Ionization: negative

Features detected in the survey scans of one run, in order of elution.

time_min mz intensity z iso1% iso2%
3.96 650.091 5.4e1 - - -
3.97 577.156 5.2e1 - - -
3.97 709.079 4.5e1 - - -
3.97 473.994 4.4e1 - - -
3.97 707.121 3.7e1 - - -
3.97 208.039 2.6e1 - - -
3.97 367.113 2.0e1 - - -
3.97 504.054 1.4e1 - - -
3.97 453.097 1.3e1 - - -
3.98 607.138 5.3e1 - - -
3.98 537.001 3.6e1 - - -
3.98 531.038 3.6e1 - - -
3.98 1088.217 2.9e1 - - -
3.98 441.048 2.5e1 - - -
3.98 473.091 1.9e1 - - -
3.99 427.099 3.9e1 - - -
3.99 225.047 3.1e1 - - -
3.99 428.010 1.9e1 - - -
3.99 413.116 1.7e1 - - -
3.99 628.178 8.1e0 - - -
4.00 769.210 4.7e1 - - -
4.00 121.032 1.6e1 - - -
4.01 113.025 1.1e1 - - -
4.02 813.318 3.0e1 - - -
4.02 627.160 2.9e1 2 72 -
4.02 636.158 1.3e1 - - -
4.03 161.047 3.4e1 - - -
4.03 717.253 3.3e1 - - -
4.03 814.293 1.3e1 - - -
4.03 307.089 5.4e1 - - -
4.03 101.025 1.2e1 - - -
4.04 975.367 5.4e1 - - -
4.04 614.170 9.8e0 - - -
4.05 879.317 5.3e1 - - -
4.05 881.299 1.1e1 - - -
4.07 102.949 1.8e1 - - -
4.07 925.344 1.7e1 - - -
4.07 932.216 1.0e1 - - -
4.07 718.220 5.1e0 - - -
4.08 565.040 7.1e0 - - -
4.08 491.044 4.8e0 - - -
4.08 490.136 3.6e1 - - -
4.08 145.931 6.1e0 - - -
4.09 747.251 2.7e1 - - -
4.09 103.921 1.2e1 - - -
4.11 183.014 1.2e1 - - -
4.12 549.190 2.5e1 - - -
4.14 173.869 8.1e0 - - -
4.14 137.008 3.4e1 - - -
4.14 696.607 3.3e1 - - -
4.15 573.085 5.5e1 - - -
4.15 546.135 3.7e1 2 59 -
4.15 1373.329 2.8e1 - - -
4.15 431.189 2.0e1 - - -
4.15 650.671 1.7e1 - - -
4.15 959.369 1.7e1 - - -
4.16 223.059 3.4e1 - - -
4.16 684.132 2.9e1 - - -
4.16 682.133 1.7e1 - - -
4.16 640.122 1.0e1 - - -
4.17 650.158 3.6e1 - - -
4.17 576.643 2.4e1 - - -
4.17 1375.341 1.1e1 - - -
4.17 975.377 8.1e0 - - -
4.18 655.222 1.4e1 - - -
4.18 1358.340 1.3e1 - - -
4.19 358.039 2.0e1 - - -
4.19 663.670 1.8e1 - - -
4.19 513.202 5.1e1 - - -
4.19 552.189 1.6e1 - - -
4.20 165.054 4.6e1 - - -
4.20 194.025 4.2e1 - - -
4.20 389.124 4.2e1 - - -
4.20 378.976 3.4e1 - - -
4.20 424.974 3.4e1 - - -
4.20 706.050 3.2e1 - - -
4.20 151.040 3.2e1 - - -
4.20 661.105 2.0e1 - - -
4.20 107.048 1.5e1 - - -
4.20 392.964 1.2e1 - - -
4.20 231.930 1.0e1 - - -
4.20 119.048 7.1e0 - - -
4.21 179.038 5.4e1 - - -
4.21 224.031 4.9e1 - - -
4.21 164.008 4.8e1 - - -
4.21 136.016 2.8e1 - - -
4.21 447.064 1.9e1 - - -
4.21 468.976 1.8e1 - - -
4.21 147.009 1.7e1 - - -
4.21 148.014 1.6e1 - - -
4.22 769.199 5.4e1 1 43 -
4.22 422.964 4.1e1 - - -
4.22 193.016 2.5e1 - - -
4.22 102.949 1.5e1 - - -
4.22 792.134 1.0e1 - - -
4.22 753.011 8.1e0 - - -
4.24 183.018 1.6e1 - - -
4.24 162.981 1.0e1 - - -
4.25 1076.397 1.1e1 - - -
4.25 385.116 2.0e1 - - -
